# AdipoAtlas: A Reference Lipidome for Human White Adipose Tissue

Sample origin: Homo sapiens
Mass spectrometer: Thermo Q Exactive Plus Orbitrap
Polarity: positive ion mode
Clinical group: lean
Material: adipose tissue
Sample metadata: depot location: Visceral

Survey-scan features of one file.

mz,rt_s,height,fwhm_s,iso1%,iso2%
103.956,842,1.5e6,17,-,-
114.092,842,1.4e6,8,-,-
118.065,843,2.1e6,14,-,-
505.386,843,1.0e6,11,32,-
159.030,844,8.2e5,10,-,-
396.334,844,6.4e5,11,-,-
223.096,845,9.0e5,10,-,-
395.331,846,2.4e6,11,-,-
388.355,846,1.4e6,11,-,-
643.454,846,7.5e5,17,45,-
587.431,846,7.3e5,11,51,-
199.189,847,1.7e6,56,-,-
102.092,848,2.6e6,2,-,-
445.367,848,1.6e6,21,30,6
510.452,850,3.3e6,10,36,7
503.349,850,3.1e6,12,30,8
951.761,850,8.2e5,7,66,22
125.986,852,1.0e6,23,-,-
436.378,852,1.8e6,9,29,5
214.095,852,1.1e6,14,-,-
214.085,853,1.5e6,6,-,-
384.334,853,6.2e5,20,-,-
638.499,853,7.6e5,16,-,-
141.000,854,4.5e6,17,-,-
118.065,855,2.1e6,8,-,-
214.084,855,1.4e6,10,-,-
223.096,855,8.7e5,6,-,-
516.426,856,7.3e5,10,41,-
158.964,857,7.4e5,162,-,-
114.092,858,1.3e6,10,-,-
103.956,860,1.5e6,9,-,-
448.386,861,6.6e5,12,-,-
159.030,862,1.0e6,17,-,-
214.084,862,1.4e6,8,-,-
118.065,863,2.1e6,4,-,-
102.092,863,4.5e6,3,6,-
985.887,863,3.6e6,8,66,23
520.413,863,3.6e6,13,33,6
447.383,863,2.2e6,11,-,-
651.460,863,6.0e5,9,60,-
141.000,865,4.6e6,14,-,-
121.966,865,6.3e5,4,-,-
214.095,866,1.4e6,23,-,-
118.065,866,2.1e6,3,-,-
214.085,866,1.3e6,6,-,-
160.023,867,6.9e5,12,-,-
125.986,868,1.0e6,21,-,-
146.980,868,4.9e6,56,-,-
102.092,868,3.1e6,4,-,-
114.092,868,1.4e6,21,-,-
210.058,868,9.8e5,231,14,-
165.091,869,6.2e5,7,-,-
804.553,869,6.0e5,13,49,-
212.074,870,2.0e6,54,-,-
214.084,870,1.4e6,5,-,-
121.966,870,8.1e5,8,-,-
149.023,871,1.9e6,29,-,-
428.365,871,3.0e6,17,-,-
102.092,872,3.6e6,16,-,-
462.361,872,7.9e5,10,32,-
118.065,873,2.1e6,16,-,-
177.055,874,1.8e6,37,-,-
165.091,875,1.2e6,14,-,-
427.357,876,9.4e5,18,-,-
383.331,877,3.0e6,12,30,-
450.347,877,1.1e6,12,-,-
184.073,877,9.0e5,11,-,-
501.391,877,5.5e5,12,-,-
765.512,879,8.1e5,12,48,15
697.525,880,2.9e6,15,43,-
125.986,882,9.6e5,3,-,-
141.000,883,4.3e6,6,-,-
214.085,883,1.4e6,3,-,-
103.956,885,1.4e6,18,-,-
444.420,885,5.9e5,11,-,-
214.095,885,1.1e6,12,-,-
118.065,886,2.2e6,9,-,-
214.084,886,1.5e6,13,-,-
184.073,887,1.0e6,3,-,-
141.000,889,4.3e6,4,-,-
102.092,889,3.2e6,5,-,-
219.174,890,1.1e6,11,15,-
678.505,890,9.6e5,17,40,-
854.569,890,5.5e5,11,51,-
723.540,890,3.5e6,11,45,11
677.511,890,1.4e6,8,-,-
703.565,890,1.4e6,15,-,-
114.092,890,1.4e6,6,-,-
184.073,890,9.5e5,5,-,-
223.096,891,1.0e6,50,-,-
791.528,892,8.5e5,11,-,-
409.310,893,3.6e6,11,29,-
118.065,893,1.8e6,2,-,-
637.519,893,1.3e6,10,46,13
184.073,893,1.0e6,2,6,-
214.084,894,1.4e6,8,-,-
141.000,895,4.4e6,4,-,-
177.055,895,1.8e6,11,-,-
184.073,896,7.6e5,10,-,-
149.023,896,2.0e6,10,-,-
114.092,897,1.4e6,8,-,-
103.956,898,1.4e6,6,-,-
522.428,899,3.7e6,12,30,7
102.092,899,3.6e6,9,-,-
704.522,899,3.3e6,16,41,10
199.189,899,1.7e6,8,-,-
530.441,899,8.7e5,8,33,-
989.918,900,4.5e6,8,71,24
212.074,900,2.0e6,3,-,-
508.461,901,1.8e6,12,-,-
483.646,901,7.3e5,39,-,-
118.065,902,2.1e6,9,-,-
105.954,902,7.0e5,78,-,-
141.000,903,4.4e6,4,-,-
103.956,903,1.5e6,19,-,-
146.980,903,4.6e6,23,-,-
214.084,903,1.5e6,8,-,-
141.000,904,4.8e6,5,-,-
212.074,904,2.0e6,4,-,-
214.084,904,1.5e6,12,-,-
102.092,905,2.9e6,3,-,-
118.065,905,2.1e6,5,-,-
754.537,905,1.7e6,15,-,-
114.092,906,1.3e6,10,-,-
125.986,906,1.0e6,29,-,-
755.541,906,8.4e5,15,27,-
159.030,908,9.4e5,16,-,-
215.089,908,1.4e6,264,-,-
177.055,909,1.9e6,3,-,-
214.095,909,1.3e6,42,-,-
407.328,909,1.2e6,11,35,-
431.379,909,1.1e6,16,-,-
430.404,909,7.1e5,8,27,-
830.569,910,2.5e6,13,57,16
118.065,911,2.1e6,8,-,-
177.055,911,1.8e6,3,-,-
164.013,911,9.9e5,24,-,-
165.091,911,9.4e5,13,-,-
447.383,911,8.9e5,14,36,-
109.065,911,7.9e5,13,-,-
445.367,911,1.3e6,11,43,6
438.347,912,4.8e6,13,35,5
102.092,912,3.3e6,4,-,-
415.357,912,2.7e6,9,-,-
781.556,912,2.1e6,15,23,6
454.320,912,1.1e6,15,31,-
433.367,912,8.6e5,6,29,-
431.352,912,7.8e5,8,31,-
698.498,912,5.7e5,10,52,-
622.527,913,1.8e6,9,25,-
223.096,913,9.8e5,9,-,-
121.966,913,7.5e5,26,-,-
151.075,913,5.9e5,6,-,-
177.055,914,1.9e6,2,-,-
621.524,914,4.2e6,9,-,-
661.516,914,1.6e6,11,49,14
656.561,914,9.2e5,8,48,10
684.592,914,5.7e5,10,53,-
149.023,915,2.0e6,40,-,-
214.084,915,1.2e6,7,-,-
141.000,915,4.4e6,6,-,-
125.986,916,9.4e5,14,-,-
218.129,916,1.6e6,3,-,-
732.544,916,7.9e5,22,-,-
220.934,917,9.1e5,54,-,-
214.084,918,1.2e6,7,-,-
677.559,919,8.6e5,16,46,-
752.519,919,6.3e5,21,-,-
141.000,920,4.6e6,11,-,-
236.071,920,6.9e5,35,-,-
223.096,921,9.4e5,12,-,-
103.956,922,1.3e6,11,-,-
146.980,922,4.1e6,5,-,-
218.129,923,4.0e6,9,14,-
164.013,923,9.8e5,10,-,-
896.538,925,6.2e5,18,-,-
846.522,925,6.1e5,16,51,12
118.065,926,2.0e6,6,-,-
159.011,926,1.7e6,207,-,-
214.084,926,1.6e6,13,-,-
711.541,927,2.6e6,13,41,9
828.551,927,1.6e6,15,49,-
778.535,927,1.4e6,16,-,-
508.405,927,1.3e6,11,-,-
184.073,927,8.8e5,2,-,-
467.409,928,1.4e6,11,-,-
523.376,928,1.0e6,11,-,-
219.174,928,7.7e5,12,20,-
121.966,928,7.6e5,53,-,-
428.365,928,9.3e5,10,-,-
507.402,929,3.9e6,11,-,-
502.446,929,9.5e5,11,29,-
223.096,929,9.4e5,4,-,-
125.986,930,9.1e5,16,-,-
184.073,930,7.7e5,9,-,-
146.980,930,4.2e6,7,-,-
118.065,931,2.0e6,13,-,-
114.092,932,1.5e6,65,-,-
214.095,932,1.4e6,13,-,-
146.980,932,4.0e6,2,-,-
